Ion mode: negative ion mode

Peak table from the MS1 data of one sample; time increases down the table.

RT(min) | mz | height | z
1.66 | 807.565 | 4.9e4 | -
1.66 | 852.585 | 4.4e4 | -
1.66 | 795.562 | 4.3e4 | -
1.66 | 914.558 | 4.3e4 | -
1.68 | 336.328 | 7.1e4 | -
1.68 | 294.180 | 5.7e4 | -
1.71 | 761.555 | 5.4e4 | -
1.81 | 584.359 | 8.2e4 | 1
1.88 | 744.559 | 1.5e5 | 1
1.96 | 172.143 | 4.6e4 | -
1.98 | 498.290 | 7.3e4 | 1
1.99 | 205.160 | 1.0e5 | -
1.99 | 158.127 | 9.6e4 | -
1.99 | 185.155 | 8.7e4 | -
2.01 | 165.041 | 1.7e5 | -
2.04 | 171.140 | 4.5e5 | -
2.06 | 465.107 | 3.9e5 | 1
2.06 | 464.110 | 1.0e5 | -
2.06 | 433.081 | 8.5e4 | -
2.09 | 290.106 | 5.6e4 | -
2.14 | 289.102 | 3.2e5 | -
2.14 | 177.093 | 4.7e4 | -
2.14 | 141.092 | 3.8e4 | -
2.16 | 448.308 | 6.1e4 | 1
2.16 | 437.112 | 5.5e4 | -
2.16 | 185.119 | 4.7e4 | -
2.19 | 228.161 | 8.4e4 | 1
2.23 | 453.107 | 2.4e5 | -
2.23 | 480.105 | 1.9e5 | -
2.26 | 201.114 | 3.8e4 | -
2.28 | 422.084 | 1.9e5 | 1
2.28 | 406.089 | 1.5e5 | 1
2.29 | 163.077 | 5.6e4 | -
2.29 | 183.103 | 4.0e4 | -
2.31 | 452.110 | 6.1e4 | -
2.32 | 404.089 | 2.8e5 | -
2.32 | 420.084 | 2.8e5 | -
2.32 | 214.145 | 5.1e4 | -
2.32 | 103.004 | 5.1e4 | -
2.32 | 183.030 | 4.8e4 | -
2.32 | 849.163 | 4.6e4 | -
2.39 | 454.111 | 4.7e4 | 1
2.39 | 198.955 | 1.1e5 | -
2.41 | 483.397 | 4.1e4 | -
2.42 | 258.921 | 1.2e5 | -
2.44 | 129.056 | 2.9e5 | -
2.44 | 220.179 | 5.1e4 | -
2.44 | 193.026 | 4.4e4 | -
2.44 | 241.145 | 3.8e4 | -
2.47 | 172.958 | 1.1e5 | -
2.47 | 153.031 | 5.1e4 | -
2.47 | 232.024 | 4.2e4 | -
2.47 | 127.077 | 3.9e4 | -
2.49 | 317.052 | 6.1e4 | -
2.49 | 483.088 | 1.1e5 | -
2.49 | 911.198 | 8.2e4 | -
2.49 | 926.194 | 4.9e4 | -
2.49 | 173.057 | 4.3e4 | -
2.49 | 257.925 | 4.1e4 | -
2.49 | 298.914 | 3.8e4 | -
2.52 | 166.055 | 4.9e5 | -
2.52 | 927.193 | 7.7e4 | -
2.52 | 483.397 | 5.2e4 | -
2.52 | 910.201 | 4.6e4 | -
2.52 | 151.040 | 4.2e4 | -
2.52 | 172.098 | 3.8e4 | -
2.55 | 84.009 | 3.9e5 | -
2.55 | 149.001 | 4.3e4 | -
2.57 | 587.092 | 3.3e5 | 1
2.57 | 509.113 | 9.8e4 | -
2.57 | 167.047 | 4.2e4 | -
2.59 | 586.096 | 1.6e5 | -
2.60 | 192.067 | 2.1e5 | -
2.62 | 125.036 | 1.7e5 | -
2.64 | 508.117 | 5.2e4 | -
2.65 | 117.019 | 5.3e5 | -
2.65 | 272.042 | 4.6e5 | 1
2.65 | 91.022 | 2.4e5 | -
2.65 | 989.231 | 2.1e5 | 1
2.65 | 483.154 | 1.2e5 | -
2.65 | 483.146 | 1.1e5 | -
2.65 | 988.234 | 1.0e5 | -
2.65 | 266.067 | 9.6e4 | -
2.65 | 956.209 | 6.9e4 | -
2.65 | 155.083 | 6.8e4 | -
2.65 | 567.100 | 5.8e4 | -
2.65 | 103.004 | 5.1e4 | -
2.65 | 483.164 | 5.1e4 | -
2.65 | 120.781 | 4.0e4 | -
2.67 | 504.103 | 4.9e4 | -
2.67 | 449.076 | 1.7e5 | 1
2.67 | 505.099 | 1.6e5 | 1
2.67 | 473.073 | 1.3e5 | -
2.67 | 433.081 | 8.9e4 | -
2.67 | 169.062 | 7.5e4 | -
2.67 | 232.047 | 4.9e4 | -
2.69 | 468.090 | 1.2e5 | -
2.69 | 482.839 | 4.6e4 | -
2.70 | 131.072 | 4.1e4 | -
2.72 | 145.034 | 1.7e5 | -
